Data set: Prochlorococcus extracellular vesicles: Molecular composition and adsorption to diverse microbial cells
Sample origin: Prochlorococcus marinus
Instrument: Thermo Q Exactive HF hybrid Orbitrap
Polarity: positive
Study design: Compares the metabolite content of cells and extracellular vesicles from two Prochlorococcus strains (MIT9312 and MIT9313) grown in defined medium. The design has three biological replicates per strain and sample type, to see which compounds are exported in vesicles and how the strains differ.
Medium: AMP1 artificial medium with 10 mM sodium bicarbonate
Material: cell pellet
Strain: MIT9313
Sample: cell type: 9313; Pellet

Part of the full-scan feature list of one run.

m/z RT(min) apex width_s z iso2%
136.062 5.43 3.1e7 17 1 -
202.180 5.58 2.2e6 23 - -
196.083 5.99 8.5e6 19 1 -
218.065 5.99 7.1e5 19 1 -
185.165 6.23 1.1e6 29 1 -
144.982 6.42 1.0e6 451 - -
199.181 6.62 7.9e5 25 - -
118.123 6.75 2.1e7 13 1 -
100.113 6.75 1.9e6 25 1 -
119.082 7.21 8.7e5 4 - -
127.073 7.32 1.0e6 6 - -
112.051 7.34 2.2e6 31 - -
127.073 7.37 1.1e6 8 - -
148.097 7.40 9.0e6 21 1 -
164.057 7.42 4.4e6 8 - -
186.039 7.45 1.4e6 20 1 -
112.087 7.46 5.7e6 124 1 -
98.072 7.46 5.7e6 189 - -
132.102 7.46 5.6e6 276 1 -
97.077 7.46 3.3e6 62 1 -
110.072 7.46 1.7e6 63 1 -
124.087 7.46 1.5e6 61 - -
95.061 7.46 1.5e6 302 - -
164.057 7.50 5.0e6 15 1 -
104.071 7.53 2.3e6 303 1 -
141.113 7.57 8.2e7 129 1 -
182.067 7.57 3.9e6 9 1 -
101.071 7.57 1.4e6 61 - -
85.077 7.57 1.4e6 71 1 -
142.111 7.57 1.3e6 127 - -
225.207 7.57 7.5e5 169 1 -
103.087 7.62 1.1e6 6 - -
130.123 7.65 1.3e6 74 - -
182.140 7.65 7.9e5 15 - -
118.418 7.67 9.0e5 6 - -
118.113 7.70 7.9e5 13 - -
118.130 7.77 9.1e5 22 - -
140.068 7.79 1.2e7 23 - -
257.147 7.80 4.4e7 17 - -
273.121 7.80 3.5e6 15 1 -
120.093 7.80 3.1e6 21 - -
258.192 7.80 2.7e6 22 1 -
118.121 7.83 6.9e5 20 - -
118.086 7.86 2.2e9 22 1 -
176.139 7.86 4.7e6 22 - -
258.151 7.86 4.5e6 17 - -
190.155 7.86 3.1e6 5 - -
117.756 7.86 2.8e6 16 - -
118.418 7.86 2.6e6 16 - -
236.162 7.86 8.5e5 12 - -
141.072 7.86 6.9e5 24 - -
235.165 7.88 1.2e8 14 1 1
491.305 7.88 3.4e6 9 1 -
352.244 7.88 1.7e6 10 1 -
564.426 7.88 1.1e6 20 - -
329.174 7.88 9.2e5 18 - -
119.083 7.89 7.7e6 22 1 -
288.192 7.89 1.5e6 23 1 -
199.093 7.91 2.8e6 17 1 17
275.145 7.91 8.1e5 15 - -
83.061 7.94 3.7e6 7 - -
156.042 7.95 3.4e6 30 - -
118.153 7.98 7.2e5 20 - -
118.418 8.00 9.5e5 5 - -
182.140 8.05 9.5e5 21 1 -
165.067 8.06 1.2e6 94 - -
153.077 8.08 7.9e5 14 - -
234.077 8.11 1.0e6 41 1 -
112.087 8.14 4.5e6 51 1 -
83.061 8.14 4.4e6 880 - -
100.113 8.16 8.6e5 66 - -
141.113 8.17 7.9e7 67 1 -
101.071 8.17 1.1e6 62 1 -
140.082 8.17 8.3e5 78 - -
144.982 8.17 7.3e5 22 - -
123.041 8.19 4.3e6 91 - -
139.018 8.19 8.2e5 81 - -
171.113 8.22 6.0e6 74 - -
142.111 8.22 1.3e6 66 1 -
95.061 8.22 1.0e6 35 - -
164.067 8.24 1.1e7 95 - -
104.071 8.25 2.5e6 51 1 -
166.064 8.25 1.7e6 49 - -
88.076 8.27 7.5e5 72 1 -
268.104 8.35 7.7e5 13 1 -
222.112 8.38 4.2e6 89 1 -
250.988 8.44 2.0e6 49 1 -
182.067 8.50 4.0e6 12 1 -
158.154 8.55 5.3e6 23 1 -
152.057 8.62 1.0e6 11 - -
133.076 8.62 8.7e5 48 - -
103.087 8.79 9.0e5 13 - -
119.082 8.79 7.7e5 13 - -
85.077 8.81 1.1e6 78 1 -
265.045 8.93 1.2e6 13 1 47
166.072 8.95 1.9e8 13 1 -
167.069 8.95 3.4e6 13 1 -
188.054 8.95 2.9e6 12 1 -
214.090 8.95 1.4e6 83 - -
389.083 8.95 8.9e5 8 1 42
164.057 8.96 1.1e6 16 1 -
165.064 8.96 9.7e5 13 - -
212.095 9.16 2.1e7 90 - -
213.098 9.21 1.6e6 89 - -
178.123 9.38 4.7e6 21 1 -
198.124 9.38 2.7e6 14 1 -
116.071 9.44 3.0e6 13 1 -
154.072 9.58 3.9e6 11 1 -
194.118 9.58 2.7e6 103 1 -
182.081 9.78 1.1e6 8 1 -
713.067 9.83 1.9e7 51 - -
711.070 9.83 1.6e7 51 - -
715.064 9.83 1.5e7 52 1 57
709.073 9.83 8.2e6 51 1 -
338.050 9.83 4.3e6 53 - -
719.058 9.83 3.7e6 51 - -
340.047 9.83 3.4e6 52 - -
446.054 9.83 2.8e6 48 - -
444.057 9.83 2.5e6 48 - -
336.053 9.83 2.2e6 53 - -
707.076 9.83 1.9e6 53 - -
448.051 9.83 1.9e6 44 - -
501.054 9.83 1.5e6 41 - -
391.053 9.83 1.2e6 50 - -
721.055 9.83 1.2e6 50 - -
393.050 9.83 1.2e6 51 - -
283.050 9.83 6.9e5 50 - -
179.040 9.86 1.3e6 53 - -
552.060 9.86 1.1e6 39 - -
499.057 9.89 2.0e6 43 - -
342.044 9.89 1.5e6 53 - -
714.065 9.91 1.8e6 40 - -
497.060 9.91 1.6e6 40 - -
712.068 9.91 1.5e6 42 - -
177.043 9.91 1.4e6 50 - -
285.047 9.91 1.2e6 46 - -
554.057 9.91 9.8e5 33 1 37
442.060 9.91 9.4e5 48 - -
553.059 9.91 8.8e5 38 - -
503.051 9.91 8.0e5 40 1 -
287.044 9.91 7.8e5 50 - -
450.048 9.91 7.6e5 44 - -
194.010 9.95 3.9e6 61 - -
196.007 9.95 3.3e6 61 - -
147.076 9.95 1.5e6 7 1 -
198.004 9.97 7.5e5 61 - -
198.011 9.99 1.8e6 79 1 34
182.033 10.02 6.5e6 23 1 46
256.081 10.11 1.3e6 11 1 -
118.086 10.13 1.5e7 141 - -
147.100 10.16 8.1e5 21 - -
657.235 10.17 1.5e7 15 1 7
495.182 10.17 1.2e7 14 1 4
679.217 10.17 6.1e6 10 1 4
171.113 10.17 5.0e6 69 - -
674.262 10.17 4.1e6 14 1 7
148.106 10.19 9.8e6 23 1 -
165.132 10.19 2.2e6 23 1 -
104.071 10.20 3.9e6 47 1 -
277.089 10.42 7.9e6 13 1 2
112.087 10.42 2.2e6 239 1 -
97.077 10.42 1.5e6 244 - -
316.160 10.42 1.2e6 11 1 -
272.134 10.42 1.1e6 11 1 -
244.085 10.55 5.7e6 8 1 5
119.090 10.56 8.6e5 133 - -
234.077 10.56 7.5e5 42 - -
230.096 10.58 8.0e5 9 1 -
119.082 10.59 7.8e5 9 - -
182.067 10.67 4.8e6 12 1 -
120.066 10.69 1.7e6 8 1 -
239.021 10.89 8.2e5 70 - -
183.029 10.89 7.4e5 95 - -
181.031 10.95 2.8e6 95 - -
90.056 11.11 2.6e6 9 1 -
93.074 11.13 1.9e6 9 - -
198.124 11.17 2.2e6 11 1 -
252.078 11.19 9.1e5 10 1 5
127.033 11.21 7.3e5 10 - -
230.096 11.22 3.0e7 10 1 4
186.106 11.22 3.9e6 10 1 -
229.088 11.22 9.6e5 10 2 -
293.092 11.24 1.3e6 10 1 16
103.087 11.30 1.2e6 10 - -
119.082 11.30 1.0e6 7 - -
100.113 11.33 9.0e6 25 1 -
103.087 11.44 1.6e6 4 - -
129.066 11.44 9.9e5 11 - -
119.082 11.44 9.3e5 6 - -
250.051 11.46 1.2e6 8 1 8
301.099 11.46 7.2e5 9 1 -
196.057 11.46 6.8e5 13 - -
147.076 11.47 1.1e8 11 1 1
130.050 11.47 7.6e7 10 1 1
171.076 11.47 1.4e7 10 1 1
84.045 11.47 1.2e7 10 1 -
133.061 11.47 4.4e6 11 1 -
234.077 11.47 3.5e6 10 1 5
101.071 11.47 2.1e6 16 1 -
169.058 11.47 1.2e6 7 1 -
148.074 11.47 7.4e5 11 - -
210.072 11.49 4.3e6 13 1 15
251.099 11.49 2.1e6 12 - -
315.115 11.49 2.0e6 9 1 13
380.059 11.64 1.2e6 12 1 15
155.010 11.66 2.0e6 19 1 -
178.123 11.67 1.3e6 164 - -
375.187 11.67 1.1e6 8 1 -
140.011 11.70 1.3e6 18 - -
98.985 11.72 8.0e5 19 - -
196.037 11.75 6.9e5 18 - -
165.051 11.78 1.2e6 17 1 16
365.094 11.80 5.6e6 14 1 15
707.209 11.80 5.0e6 8 1 22
406.119 11.80 3.1e6 12 1 12
180.087 11.80 7.7e5 10 - -
791.179 11.80 7.0e5 11 1 42
286.077 11.81 7.1e5 12 1 15
365.105 11.83 6.9e7 16 1 3
360.150 11.83 1.5e7 9 1 3
245.051 11.83 1.6e6 14 1 -
325.113 11.83 1.4e6 9 1 -
145.050 11.83 1.0e6 10 - -
127.039 11.83 9.4e5 10 1 -
97.029 11.83 9.0e5 10 - -
404.176 11.84 9.7e5 15 - -
165.071 11.84 8.3e5 44 - -
104.071 11.86 3.4e6 27 - -
296.116 11.89 1.3e6 19 1 -
212.095 11.90 1.5e7 29 1 -
512.146 11.90 4.0e6 8 1 15
381.079 11.90 3.7e6 20 1 6
348.070 11.92 1.5e6 13 1 -
576.194 11.96 2.8e6 10 1 6
234.077 12.01 3.8e6 14 1 4
252.083 12.02 7.2e6 14 1 14
171.076 12.02 7.0e6 14 1 -
102.055 12.02 5.2e6 13 1 -
486.105 12.02 1.1e6 9 1 30
250.051 12.02 1.0e6 11 1 9
339.065 12.02 9.6e5 11 1 15
206.077 12.02 7.7e5 17 - -
292.063 12.02 7.4e5 16 - -
148.060 12.04 1.2e8 13 1 1
130.050 12.04 2.7e7 13 1 1
84.045 12.04 1.3e7 13 1 -
317.083 12.04 5.7e6 8 1 13
211.056 12.04 2.0e6 14 1 14
103.087 12.06 1.5e6 6 - -
119.082 12.06 1.2e6 6 - -
238.067 12.30 3.5e6 13 1 14
134.045 12.30 3.2e6 10 1 -
289.052 12.30 1.7e6 9 1 14
197.041 12.30 1.2e6 13 1 -
176.103 12.32 2.0e6 8 1 -
159.076 12.32 1.4e6 8 1 -
680.229 12.52 5.4e6 10 1 7
357.177 12.52 1.8e6 9 1 -
702.198 12.52 7.3e5 10 1 20
192.062 12.59 1.6e6 238 - -
399.145 12.84 9.0e5 14 - -
123.041 12.87 1.4e7 236 1 -
164.067 12.90 4.1e7 236 1 15
136.062 12.92 9.1e5 110 1 -
482.129 12.96 3.9e6 9 1 3
504.097 12.96 1.1e6 9 1 18
320.076 12.98 3.1e6 9 1 2
181.031 13.26 3.3e6 111 - -
183.029 13.34 9.0e5 111 - -
103.087 13.38 1.0e6 30 1 -
119.082 13.38 6.9e5 13 - -
125.038 13.41 2.0e6 235 1 -
239.021 13.42 1.1e6 91 - -
237.987 13.42 7.2e5 81 - -
225.021 13.44 7.9e5 111 - -
139.018 13.58 2.5e6 235 - -
199.041 13.68 2.1e6 98 - -
151.035 13.68 1.9e6 236 - -
182.077 13.68 1.0e6 219 1 16
197.008 13.68 9.1e5 111 - -
141.051 13.76 2.1e6 233 - -
157.170 13.85 1.2e6 26 - -
250.988 13.97 2.7e6 31 - -
246.021 13.99 2.9e6 27 - -
265.003 13.99 1.0e6 29 - -
244.024 14.04 1.7e7 27 - -
465.926 14.04 1.1e7 15 1 30
391.958 14.04 1.0e7 17 1 26
248.022 14.04 8.2e6 12 - -
317.991 14.04 7.7e6 18 1 21
276.964 14.04 5.3e6 21 1 20
363.015 14.04 4.6e6 11 - -
580.920 14.04 4.4e6 14 1 38
695.914 14.04 4.4e6 12 1 44
593.003 14.04 3.9e6 11 1 23
478.009 14.04 3.8e6 11 1 18
202.997 14.04 3.3e6 27 - -
707.997 14.04 2.9e6 10 1 30
94.046 14.04 1.9e6 782 - -
350.932 14.04 1.8e6 16 1 23
260.001 14.04 1.7e6 26 1 -
810.908 14.04 1.4e6 11 1 52
822.991 14.04 1.3e6 9 1 31
494.869 14.04 1.0e6 20 1 46
333.968 14.04 9.6e5 18 1 -
420.901 14.04 8.6e5 23 1 40
294.975 14.04 7.9e5 18 1 20
461.928 14.04 6.9e5 20 1 41
133.028 14.05 7.1e6 15 - -
230.995 14.05 1.1e6 12 - -
250.017 14.05 8.0e5 11 - -
114.559 14.10 9.4e5 487 - -
245.025 14.22 2.4e6 26 - -
132.102 14.35 1.8e6 495 - -
116.082 15.03 7.0e5 36 1 -
100.087 15.15 8.4e5 27 1 -
103.087 15.28 1.6e6 5 1 -
119.082 15.28 1.1e6 4 - -
85.077 15.28 1.1e6 8 - -
182.032 15.42 9.2e5 404 - -
179.054 15.43 6.8e5 483 - -
103.087 16.15 1.6e6 10 1 -
119.082 16.15 9.0e5 15 - -
181.031 16.39 3.2e6 406 - -
239.021 16.40 1.3e6 384 - -
119.082 17.79 1.2e6 4 - -
237.987 17.93 7.5e5 393 - -
119.082 18.07 8.6e5 4 - -
86.072 18.11 1.8e6 38 - -
225.021 18.15 9.1e5 408 - -
164.067 18.40 4.1e7 483 - -
166.064 18.40 6.0e6 483 - -
165.068 18.71 4.3e6 482 - -
183.028 18.73 8.8e5 404 - -
124.041 18.79 1.8e6 482 - -
313.000 18.79 8.7e5 401 1 -
123.040 18.81 1.4e7 482 1 14
214.090 18.87 1.4e6 39 1 5
175.119 18.87 7.3e5 22 - -
151.035 19.10 2.3e6 479 - -
199.041 19.53 2.4e6 405 1 28
192.062 19.53 1.9e6 481 - -
197.008 19.53 1.4e6 400 - -
182.077 19.53 1.4e6 479 - -
141.051 19.56 2.7e6 482 - -
87.092 20.29 1.4e6 4 - -
103.087 20.54 2.1e6 6 - -
119.082 20.54 1.7e6 6 1 -
85.077 20.54 1.4e6 7 1 -
180.044 20.84 2.7e6 474 - -
139.018 20.92 4.1e6 476 - -
140.082 21.46 1.3e6 423 1 3
114.092 21.46 8.7e5 751 - -
122.071 21.51 1.6e6 509 - -
219.989 21.91 7.0e5 79 - -
119.082 22.05 1.3e6 8 1 -
99.056 22.13 8.9e5 475 - -
110.072 22.25 1.7e6 463 - -
101.071 22.25 1.6e6 318 - -
124.087 22.25 9.1e5 523 - -
122.006 22.30 2.1e6 60 1 -
98.072 22.31 4.8e6 754 - -
163.033 22.33 2.1e6 22 1 17
144.927 22.34 1.0e6 13 - -
203.956 22.34 7.1e5 16 - -
186.944 22.36 6.6e6 17 1 16
120.972 22.36 2.9e6 15 1 14
161.999 22.36 1.9e6 15 1 15
90.092 22.37 8.8e5 764 - -
202.922 22.39 1.2e6 15 - -
160.965 22.39 1.1e6 15 1 -
226.936 22.40 6.2e6 18 1 15
332.901 22.40 1.8e6 22 1 14
266.929 22.40 8.1e5 17 1 15
227.970 22.40 7.2e5 15 - -
292.908 22.42 5.8e6 21 1 12
358.880 22.42 3.5e6 21 1 15
372.893 22.42 9.7e5 25 - -
530.814 22.42 9.6e5 10 1 -
268.893 22.42 8.1e5 19 - -
308.886 22.42 7.4e5 21 - -
111.092 22.43 1.2e6 4 - -
254.932 22.43 8.3e5 51 - -
464.844 22.48 3.0e6 28 - -
398.872 22.48 2.7e6 20 1 13
570.810 22.48 1.3e6 44 1 -
676.774 22.49 9.9e5 41 - -
544.829 22.49 7.0e5 24 - -
504.836 22.51 1.0e6 48 1 24
119.082 22.52 1.0e6 9 - -
320.904 22.58 1.1e6 46 - -
98.072 22.61 3.2e6 13 - -
103.087 22.64 1.1e6 3 - -
85.077 22.64 1.1e6 4 - -
83.061 22.66 2.3e6 4 - -
83.061 22.70 2.4e6 8 - -
527.887 22.70 2.2e6 38 1 -
705.839 22.70 1.0e6 32 - -
342.886 22.70 1.0e6 38 - -
169.949 22.70 9.5e5 41 - -
